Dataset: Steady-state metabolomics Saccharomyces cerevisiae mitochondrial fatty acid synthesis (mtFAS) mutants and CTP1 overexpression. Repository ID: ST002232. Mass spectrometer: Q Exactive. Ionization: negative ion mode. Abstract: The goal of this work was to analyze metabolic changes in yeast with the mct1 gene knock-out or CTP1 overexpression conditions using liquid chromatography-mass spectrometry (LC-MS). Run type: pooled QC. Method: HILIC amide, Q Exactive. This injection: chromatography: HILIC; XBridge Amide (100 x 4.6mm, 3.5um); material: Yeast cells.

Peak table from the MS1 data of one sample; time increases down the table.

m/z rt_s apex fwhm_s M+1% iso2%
96.970 858 3.2e6 3 - -
96.970 860 3.2e6 1 - -
78.959 862 2.7e6 4 - -
96.960 862 2.4e6 4 - -
96.970 862 3.1e6 6 - -
96.960 865 2.3e6 13 - -
96.970 868 3.1e6 14 - -
78.959 870 2.6e6 34 - -
96.960 879 2.0e6 2 - -
116.929 879 5.4e6 120 - -
96.960 880 2.0e6 44 - -
96.970 883 2.7e6 4 - -
96.970 885 2.7e6 2 - -
96.970 887 2.6e6 1 - -
194.906 888 6.6e6 90 - -
272.883 888 1.2e6 75 - -
96.970 891 2.6e6 6 - -
195.906 891 1.1e6 88 - -
96.970 897 2.6e6 8 - -
96.970 902 2.8e6 2 - -
96.970 907 2.9e6 4 - -
96.970 908 2.8e6 1 - -
134.895 909 2.8e6 115 - -
96.970 912 3.2e6 5 - -
78.959 915 2.7e6 6 - -
201.026 918 1.4e6 171 - -
132.086 920 1.1e6 2 - -
78.959 922 2.8e6 6 - -
96.970 924 4.2e6 13 - -
385.172 924 1.2e6 13 - -
106.041 924 1.2e6 2 - -
307.151 925 3.3e6 14 15 -
145.094 925 2.7e6 1 - -
347.216 925 2.7e6 11 - -
369.198 925 2.6e6 13 - -
271.081 925 1.5e6 13 - -
146.046 925 1.3e6 16 - -
132.086 926 3.2e6 13 - -
111.009 926 1.9e6 1 - -
383.193 926 1.1e6 12 - -
521.328 927 2.9e6 11 - -
619.305 927 1.4e6 12 - -
156.078 927 6.2e6 12 - -
173.094 927 1.5e6 13 - -
96.970 927 4.0e6 2 - -
445.193 927 1.5e6 13 - -
174.102 927 1.4e6 12 - -
293.063 927 1.0e6 22 - -
469.204 928 2.7e6 14 - -
132.030 929 2.1e6 15 - -
145.093 930 3.4e6 5 - -
131.087 930 4.0e6 1 - -
147.103 930 1.2e6 9 - -
154.062 931 4.7e6 21 - -
175.061 931 1.1e6 26 - -
145.094 932 3.2e6 2 - -
134.048 932 1.3e6 74 - -
106.041 932 1.1e6 2 - -
131.087 933 3.1e6 1 - -
145.093 933 2.6e6 6 - -
147.105 933 9.7e5 5 - -
131.087 934 2.1e6 4 - -
96.970 935 4.0e6 4 - -
111.009 935 2.5e6 9 - -
172.958 935 1.2e6 18 - -
96.970 937 3.4e6 8 - -
111.009 938 2.7e6 2 - -
106.041 939 1.2e6 1 - -
75.009 942 2.8e6 1 - -
117.020 942 1.1e6 2 - -
111.009 943 3.2e6 6 - -
78.959 943 2.4e6 4 - -
134.895 943 1.4e6 10 - -
195.906 943 1.1e6 12 - -
272.883 944 1.3e6 3 - -
78.959 944 2.1e6 1 - -
132.030 945 1.5e6 1 - -
133.015 945 4.1e6 4 - -
132.030 946 1.3e6 1 - -
75.009 947 2.6e6 1 3 -
111.009 948 3.4e6 15 - -
96.970 948 2.6e6 3 - -
154.062 948 1.2e6 4 - -
132.030 948 1.1e6 14 - -
133.015 950 3.7e6 5 4 -
115.004 950 1.1e6 10 4 -
175.061 950 1.0e6 8 - -
75.009 951 2.2e6 1 - -
96.970 951 2.6e6 4 - -
78.959 951 2.2e6 2 - -
128.036 954 2.0e6 68 - -
75.009 956 2.2e6 1 - -
96.970 956 2.3e6 4 - -
96.960 957 1.3e6 5 - -
134.048 959 1.3e6 12 - -
96.970 959 2.4e6 4 - -
78.959 960 1.8e6 5 - -
134.895 961 3.1e6 5 - -
272.883 961 1.8e6 5 - -
195.906 961 1.4e6 7 - -
236.953 961 1.1e6 5 - -
85.005 962 1.1e6 2 - -
75.009 962 3.8e6 2 3 -
98.025 962 1.9e6 2 5 -
117.020 962 9.6e5 2 4 -
75.009 964 2.3e6 1 - -
96.970 965 2.1e6 6 - -
134.048 965 1.2e6 42 - -
96.960 965 1.1e6 25 - -
116.929 965 5.9e6 2 - -
78.959 965 1.8e6 6 - -
272.883 965 1.8e6 2 - -
236.953 965 1.1e6 2 - -
75.009 967 2.4e6 1 - -
75.009 970 3.0e6 3 - -
133.015 971 1.2e6 21 - -
78.959 971 1.7e6 8 - -
75.009 972 3.5e6 2 3 -
98.025 973 1.7e6 2 4 -
96.970 974 2.0e6 7 - -
106.041 974 1.1e6 3 5 14
75.009 975 2.8e6 1 - -
75.009 978 2.8e6 1 - -
116.929 979 6.0e6 3 - -
134.895 979 2.7e6 3 - -
272.883 979 1.5e6 3 - -
78.959 979 1.5e6 3 - -
111.009 979 1.3e6 5 - -
195.906 979 1.2e6 3 11 4
78.959 981 1.5e6 3 - -
75.009 982 2.4e6 1 - -
78.959 986 1.5e6 1 - -
98.025 987 2.3e6 5 4 -
85.004 987 1.4e6 20 - -
75.009 988 3.1e6 2 - -
111.009 989 9.4e5 10 - -
134.895 990 2.7e6 2 - -
191.020 990 1.7e6 6 - -
272.883 990 1.4e6 5 - -
195.906 990 1.1e6 5 - -
75.009 992 3.0e6 2 - -
75.009 994 3.1e6 2 - -
116.929 995 5.6e6 1 - -
272.883 995 1.4e6 1 - -
78.959 996 1.5e6 2 - -
96.970 997 1.6e6 2 - -
75.009 1000 2.5e6 2 - -
96.970 1001 1.6e6 4 - -
75.009 1001 2.7e6 1 - -
98.025 1001 1.9e6 1 - -
191.020 1002 1.4e6 4 - -
78.959 1002 1.4e6 2 - -
75.009 1003 2.1e6 2 - -
75.009 1005 3.0e6 1 - -
96.970 1005 1.6e6 4 - -
116.929 1006 6.1e6 8 0 -
78.959 1006 1.4e6 5 - -
75.009 1007 2.4e6 2 - -
217.003 1010 2.0e6 9 8 -
75.009 1012 2.4e6 2 - -
98.025 1012 1.7e6 2 - -
134.895 1012 2.3e6 2 - -
78.959 1012 1.4e6 2 - -
272.883 1012 1.4e6 6 - -
195.906 1012 1.2e6 2 - -
75.009 1015 3.3e6 4 3 -
98.025 1015 1.9e6 2 - -
85.004 1015 1.2e6 4 - -
194.906 1018 6.1e6 3 - -
134.895 1018 2.0e6 3 - -
191.020 1018 1.1e6 3 8 -
195.906 1018 9.5e5 3 - -
78.959 1024 1.1e6 4 - -
75.009 1028 3.2e6 1 - -
85.004 1028 1.3e6 2 - -
78.959 1029 1.2e6 6 - -
116.929 1030 6.6e6 8 - -
134.895 1030 2.9e6 8 1 31
272.883 1030 2.0e6 7 - -
195.906 1030 1.5e6 7 10 -
191.020 1030 1.4e6 8 8 -
236.953 1030 1.1e6 5 - -
98.025 1031 1.4e6 2 - -
78.959 1032 1.2e6 3 - -
85.004 1037 1.2e6 7 - -
75.009 1040 3.1e6 1 - -
75.009 1042 2.6e6 2 - -
96.970 1043 1.5e6 5 - -
134.895 1044 2.9e6 7 - -
272.883 1044 1.8e6 7 - -
195.906 1044 1.4e6 7 - -
78.959 1044 1.2e6 2 - -
236.953 1044 1.0e6 7 - -
75.009 1046 3.0e6 2 - -
78.959 1048 1.3e6 3 - -
272.883 1049 1.7e6 6 - -
195.906 1049 1.2e6 6 - -
122.025 1049 1.1e6 165 - -
85.004 1052 1.1e6 9 - -
75.009 1055 2.9e6 2 3 -
98.025 1055 1.7e6 11 - -
85.004 1055 1.1e6 4 - -
78.959 1055 1.2e6 7 - -
78.959 1061 1.2e6 3 - -
78.959 1064 1.1e6 3 - -
78.959 1066 1.3e6 6 - -
75.009 1068 2.5e6 3 - -
75.009 1072 3.0e6 7 - -
98.025 1075 1.5e6 12 - -
75.009 1077 2.9e6 2 - -
78.959 1078 1.1e6 3 - -
75.009 1086 3.2e6 2 - -
78.959 1088 1.0e6 7 - -
98.025 1095 1.3e6 10 - -
75.009 1095 2.6e6 2 - -
78.959 1096 1.0e6 5 - -
78.959 1099 1.0e6 2 - -
78.959 1101 9.7e5 3 - -
78.959 1102 1.0e6 3 - -
98.025 1107 1.2e6 9 - -
75.009 1111 1.3e6 2 - -
75.009 1118 2.4e6 4 - -
75.009 1126 1.7e6 3 - -
75.009 1130 1.6e6 3 - -
75.009 1134 1.4e6 5 - -
75.009 1142 1.6e6 1 - -
75.009 1146 1.6e6 1 - -
75.009 1149 1.6e6 5 - -
75.009 1153 1.8e6 3 - -
75.009 1157 1.6e6 5 - -
75.009 1162 1.4e6 6 - -
75.009 1165 1.2e6 3 - -
75.009 1173 1.7e6 2 - -
